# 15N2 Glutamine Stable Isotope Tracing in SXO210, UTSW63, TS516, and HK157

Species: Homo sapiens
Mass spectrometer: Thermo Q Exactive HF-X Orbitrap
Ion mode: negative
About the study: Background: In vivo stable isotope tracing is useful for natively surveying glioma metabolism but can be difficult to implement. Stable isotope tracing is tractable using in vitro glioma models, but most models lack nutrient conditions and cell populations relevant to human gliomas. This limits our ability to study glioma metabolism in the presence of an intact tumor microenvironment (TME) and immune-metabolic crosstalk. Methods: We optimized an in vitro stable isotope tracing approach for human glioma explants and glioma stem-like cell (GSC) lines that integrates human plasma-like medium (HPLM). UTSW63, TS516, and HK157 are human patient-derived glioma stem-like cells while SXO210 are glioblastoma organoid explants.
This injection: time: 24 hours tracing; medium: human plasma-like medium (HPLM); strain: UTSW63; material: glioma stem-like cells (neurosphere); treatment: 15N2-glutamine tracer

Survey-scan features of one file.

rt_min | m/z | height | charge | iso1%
11.72 | 141.013 | 3.4e4 | - | -
11.72 | 432.898 | 3.2e4 | - | -
11.74 | 338.988 | 6.0e4 | - | -
11.74 | 89.014 | 4.8e4 | - | -
11.74 | 119.059 | 4.6e4 | - | -
11.74 | 119.037 | 3.7e4 | - | -
11.76 | 173.000 | 3.3e4 | - | -
11.78 | 114.980 | 1.1e5 | - | -
11.78 | 88.048 | 3.0e4 | - | -
11.79 | 181.009 | 3.2e5 | - | -
11.79 | 96.977 | 4.3e4 | - | -
11.79 | 213.085 | 3.3e4 | - | -
11.81 | 193.026 | 3.7e4 | - | -
11.81 | 466.896 | 3.0e4 | - | -
11.83 | 157.006 | 3.8e4 | - | -
11.85 | 360.932 | 6.6e4 | - | -
11.85 | 131.082 | 6.4e4 | - | -
11.85 | 146.966 | 5.5e4 | - | -
11.85 | 263.012 | 5.2e4 | - | -
11.85 | 410.987 | 3.9e4 | - | -
11.89 | 224.845 | 6.7e4 | - | -
11.89 | 73.018 | 3.5e4 | - | -
11.89 | 185.154 | 3.2e4 | - | -
11.91 | 185.082 | 3.7e4 | - | -
11.91 | 99.020 | 3.4e4 | - | -
11.93 | 169.031 | 5.0e4 | - | -
11.93 | 368.976 | 3.4e4 | - | -
11.97 | 99.006 | 5.1e5 | - | -
11.97 | 298.931 | 3.5e4 | - | -
11.97 | 442.935 | 3.1e4 | - | -
11.99 | 345.015 | 4.9e4 | - | -
12.01 | 135.045 | 3.9e4 | - | -
12.01 | 165.040 | 3.3e4 | - | -
12.05 | 142.996 | 6.8e4 | - | -
12.05 | 224.846 | 6.7e4 | - | -
12.05 | 140.986 | 4.4e4 | - | -
12.05 | 141.048 | 4.4e4 | - | -
12.05 | 101.042 | 3.8e4 | - | -
12.05 | 165.013 | 3.6e4 | - | -
12.05 | 145.999 | 3.1e4 | - | -
12.05 | 129.030 | 3.0e4 | - | -
12.07 | 360.989 | 4.5e4 | - | -
12.07 | 85.999 | 4.3e4 | - | -
12.07 | 162.960 | 3.8e4 | - | -
12.07 | 272.879 | 3.6e4 | - | -
12.09 | 76.970 | 1.4e5 | - | -
12.09 | 176.895 | 9.5e4 | - | -
12.09 | 314.927 | 3.3e4 | - | -
12.09 | 80.012 | 3.0e4 | - | -
12.11 | 274.880 | 1.6e5 | 1 | 22
12.11 | 126.031 | 6.5e4 | - | -
12.11 | 428.837 | 5.2e4 | - | -
12.11 | 155.038 | 3.4e4 | - | -
12.11 | 94.030 | 3.3e4 | - | -
12.13 | 131.071 | 3.2e4 | - | -
12.15 | 141.020 | 3.5e4 | - | -
12.15 | 93.009 | 3.4e4 | - | -
12.15 | 484.879 | 3.4e4 | - | -
12.15 | 103.003 | 3.1e4 | - | -
12.16 | 276.943 | 4.1e4 | - | -
12.16 | 155.037 | 3.9e4 | - | -
12.16 | 126.905 | 3.5e4 | - | -
12.16 | 361.007 | 3.2e4 | - | -
12.18 | 194.855 | 2.1e5 | - | -
12.18 | 244.982 | 3.2e4 | - | -
12.20 | 116.931 | 1.2e5 | - | -
12.20 | 176.895 | 1.0e5 | - | -
12.20 | 194.911 | 8.7e4 | - | -
12.20 | 116.920 | 3.7e4 | - | -
12.20 | 132.900 | 3.3e4 | - | -
12.20 | 271.105 | 3.1e4 | - | -
12.22 | 273.883 | 5.9e5 | 1 | 9
12.22 | 350.860 | 3.4e5 | - | -
12.22 | 116.905 | 1.8e5 | - | -
12.22 | 201.025 | 1.8e5 | - | -
12.22 | 270.888 | 1.5e5 | - | -
12.22 | 316.890 | 7.9e4 | - | -
12.22 | 352.945 | 3.1e4 | - | -
12.24 | 136.891 | 2.2e5 | - | -
12.24 | 99.926 | 1.7e5 | - | -
12.24 | 135.894 | 7.4e4 | - | -
12.24 | 290.893 | 4.5e4 | - | -
12.24 | 193.911 | 4.4e4 | - | -
12.24 | 112.051 | 3.9e4 | - | -
12.24 | 198.931 | 3.0e4 | - | -
12.26 | 118.927 | 3.7e5 | - | -
12.26 | 216.853 | 1.1e5 | - | -
12.26 | 294.831 | 7.5e4 | - | -
12.26 | 236.887 | 7.1e4 | - | -
12.26 | 220.913 | 6.5e4 | - | -
12.26 | 143.991 | 5.8e4 | - | -
12.26 | 358.880 | 3.2e4 | - | -
12.26 | 272.966 | 3.0e4 | - | -
12.28 | 278.981 | 1.9e5 | - | -
12.28 | 140.986 | 4.9e4 | - | -
12.28 | 194.913 | 4.4e4 | - | -
12.28 | 272.801 | 3.6e4 | - | -
12.28 | 157.050 | 3.4e4 | - | -
12.28 | 332.862 | 3.3e4 | - | -
12.28 | 318.890 | 3.3e4 | - | -
12.28 | 486.868 | 3.2e4 | - | -
12.30 | 76.970 | 1.3e5 | - | -
12.30 | 194.901 | 1.2e5 | - | -
12.30 | 116.925 | 1.0e5 | - | -
12.30 | 73.041 | 4.0e4 | - | -
12.30 | 156.921 | 3.7e4 | - | -
12.32 | 138.910 | 7.8e4 | - | -
12.32 | 119.037 | 6.5e4 | - | -
12.32 | 116.932 | 5.2e4 | - | -
12.32 | 194.892 | 3.5e4 | - | -
12.32 | 154.884 | 3.1e4 | - | -
12.32 | 254.919 | 3.0e4 | - | -
12.34 | 115.920 | 5.6e4 | - | -
12.36 | 143.021 | 4.0e4 | - | -
12.36 | 418.901 | 3.8e4 | - | -
12.36 | 194.921 | 3.5e4 | - | -
12.38 | 101.024 | 2.4e5 | - | -
12.38 | 224.846 | 8.1e4 | - | -
12.38 | 352.857 | 5.0e4 | - | -
12.38 | 94.998 | 3.5e4 | - | -
12.38 | 118.009 | 3.1e4 | - | -
12.40 | 351.860 | 9.2e4 | - | -
12.40 | 168.987 | 6.7e4 | - | -
12.40 | 154.965 | 3.9e4 | - | -
12.40 | 194.898 | 3.3e4 | - | -
12.40 | 144.066 | 3.2e4 | - | -
12.40 | 448.858 | 3.0e4 | - | -
12.42 | 119.059 | 6.2e4 | - | -
12.42 | 119.011 | 4.5e4 | - | -
12.42 | 72.009 | 3.7e4 | - | -
12.42 | 297.153 | 3.5e4 | - | -
12.46 | 112.937 | 7.0e4 | - | -
12.46 | 168.949 | 4.6e4 | - | -
12.46 | 199.134 | 4.4e4 | - | -
12.46 | 176.983 | 3.5e4 | - | -
12.46 | 269.212 | 3.5e4 | - | -
12.48 | 433.015 | 3.9e4 | - | -
12.48 | 135.045 | 3.5e4 | - | -
12.50 | 209.029 | 4.0e4 | - | -
12.51 | 155.038 | 3.3e4 | - | -
12.53 | 141.047 | 5.8e4 | - | -
12.53 | 141.020 | 3.8e4 | - | -
12.53 | 234.921 | 3.8e4 | - | -
12.53 | 130.087 | 3.7e4 | - | -
12.53 | 137.024 | 3.4e4 | - | -
12.53 | 261.036 | 3.4e4 | - | -
12.53 | 233.978 | 3.2e4 | - | -
12.53 | 378.879 | 3.2e4 | - | -
12.53 | 354.921 | 3.2e4 | - | -
12.55 | 176.010 | 2.3e5 | - | -
12.55 | 224.847 | 6.1e4 | - | -
12.55 | 440.883 | 3.5e4 | - | -
12.55 | 448.989 | 3.2e4 | - | -
12.55 | 193.026 | 3.2e4 | - | -
12.57 | 203.021 | 2.7e5 | - | -
12.57 | 305.023 | 4.1e4 | - | -
12.57 | 239.059 | 3.7e4 | - | -
12.59 | 133.004 | 4.4e4 | - | -
12.59 | 85.999 | 3.4e4 | - | -
12.59 | 410.987 | 3.3e4 | - | -
12.61 | 101.080 | 3.8e4 | - | -
12.61 | 173.000 | 3.1e4 | - | -
12.63 | 194.913 | 4.2e4 | - | -
12.63 | 125.001 | 3.2e4 | - | -
12.65 | 176.994 | 3.1e4 | - | -
12.67 | 154.966 | 3.4e4 | - | -
12.69 | 148.015 | 3.1e4 | - | -
12.71 | 126.905 | 3.0e4 | - | -
12.73 | 96.977 | 4.8e4 | - | -
12.73 | 339.200 | 3.4e4 | - | -
12.77 | 414.888 | 3.6e4 | - | -
12.79 | 237.091 | 3.6e4 | - | -
12.79 | 129.038 | 3.2e4 | - | -
12.81 | 204.005 | 3.6e5 | 1 | 12
12.81 | 160.015 | 2.8e5 | - | -
12.81 | 240.051 | 2.0e5 | 1 | 15
12.81 | 142.929 | 1.5e5 | - | -
12.81 | 117.009 | 5.3e4 | - | -
12.81 | 386.008 | 4.5e4 | - | -
12.81 | 408.906 | 4.4e4 | - | -
12.83 | 342.044 | 3.0e5 | 1 | 12
12.83 | 110.024 | 1.4e5 | - | -
12.83 | 358.018 | 1.4e5 | - | -
12.83 | 364.026 | 9.1e4 | - | -
12.83 | 380.000 | 9.1e4 | - | -
12.83 | 401.982 | 6.9e4 | - | -
12.83 | 284.041 | 4.5e4 | - | -
12.83 | 440.008 | 3.5e4 | - | -
12.83 | 417.956 | 3.1e4 | - | -
12.83 | 461.990 | 3.0e4 | - | -
12.85 | 159.527 | 4.8e4 | - | -
12.85 | 361.007 | 4.5e4 | - | -
12.85 | 309.170 | 4.3e4 | - | -
12.87 | 194.956 | 6.8e4 | - | -
12.87 | 194.856 | 5.2e4 | - | -
12.87 | 194.902 | 3.9e4 | - | -
12.87 | 119.011 | 3.2e4 | - | -
12.90 | 116.905 | 4.8e4 | - | -
12.90 | 140.986 | 4.7e4 | - | -
12.90 | 293.942 | 3.6e4 | - | -
